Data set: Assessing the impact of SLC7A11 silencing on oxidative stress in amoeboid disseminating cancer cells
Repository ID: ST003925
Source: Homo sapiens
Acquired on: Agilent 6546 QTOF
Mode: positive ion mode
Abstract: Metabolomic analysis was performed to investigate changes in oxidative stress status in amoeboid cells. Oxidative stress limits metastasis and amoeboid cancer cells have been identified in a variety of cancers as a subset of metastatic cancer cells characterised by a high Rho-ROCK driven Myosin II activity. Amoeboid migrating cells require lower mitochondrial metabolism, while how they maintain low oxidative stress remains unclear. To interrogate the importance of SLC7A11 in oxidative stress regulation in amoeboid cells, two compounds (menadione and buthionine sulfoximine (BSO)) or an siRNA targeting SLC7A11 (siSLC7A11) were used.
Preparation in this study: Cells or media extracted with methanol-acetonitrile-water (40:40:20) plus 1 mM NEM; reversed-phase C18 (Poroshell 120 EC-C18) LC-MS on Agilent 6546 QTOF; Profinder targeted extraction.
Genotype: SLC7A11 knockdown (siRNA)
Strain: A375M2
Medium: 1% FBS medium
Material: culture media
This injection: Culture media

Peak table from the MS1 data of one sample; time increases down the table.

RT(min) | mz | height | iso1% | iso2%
2.79 | 202.899 | 2.7e4 | 18 | -
2.79 | 458.853 | 2.6e4 | 24 | 23
2.79 | 170.927 | 2.4e4 | - | -
2.79 | 259.889 | 2.0e4 | - | -
2.79 | 474.830 | 1.6e4 | - | -
2.79 | 127.908 | 7.5e3 | - | -
2.79 | 397.834 | 7.3e3 | - | -
2.79 | 564.775 | 7.1e3 | - | -
2.79 | 186.921 | 6.8e3 | - | -
2.79 | 588.809 | 6.6e3 | 37 | -
2.81 | 110.008 | 4.1e4 | 16 | 20
2.81 | 328.896 | 2.6e4 | 25 | 21
2.81 | 218.909 | 2.1e4 | - | -
2.81 | 442.875 | 1.6e4 | 43 | -
2.81 | 316.878 | 8.5e3 | - | -
2.81 | 144.909 | 7.7e3 | - | -
2.81 | 572.832 | 7.5e3 | 37 | -
2.81 | 442.806 | 7.0e3 | - | -
2.81 | 202.931 | 6.3e3 | - | -
2.81 | 426.898 | 6.1e3 | - | -
2.83 | 124.939 | 2.6e4 | - | -
2.83 | 204.096 | 1.7e4 | - | -
2.83 | 154.949 | 1.3e4 | - | -
2.83 | 381.857 | 7.9e3 | 39 | -
2.83 | 254.896 | 6.4e3 | - | -
2.83 | 139.973 | 6.2e3 | - | -
2.84 | 108.961 | 4.2e4 | - | -
2.84 | 366.843 | 2.0e4 | - | -
2.84 | 194.910 | 1.2e4 | 36 | -
2.84 | 312.919 | 1.0e4 | - | -
2.84 | 317.378 | 6.1e3 | 65 | -
2.86 | 266.914 | 2.6e4 | - | -
2.86 | 110.959 | 1.7e4 | - | -
2.86 | 434.818 | 1.2e4 | - | -
2.86 | 251.900 | 1.1e4 | - | -
2.86 | 282.903 | 1.0e4 | - | -
2.86 | 267.915 | 9.8e3 | - | -
2.86 | 350.866 | 9.6e3 | - | -
2.86 | 200.944 | 9.5e3 | - | -
2.86 | 268.912 | 8.8e3 | - | -
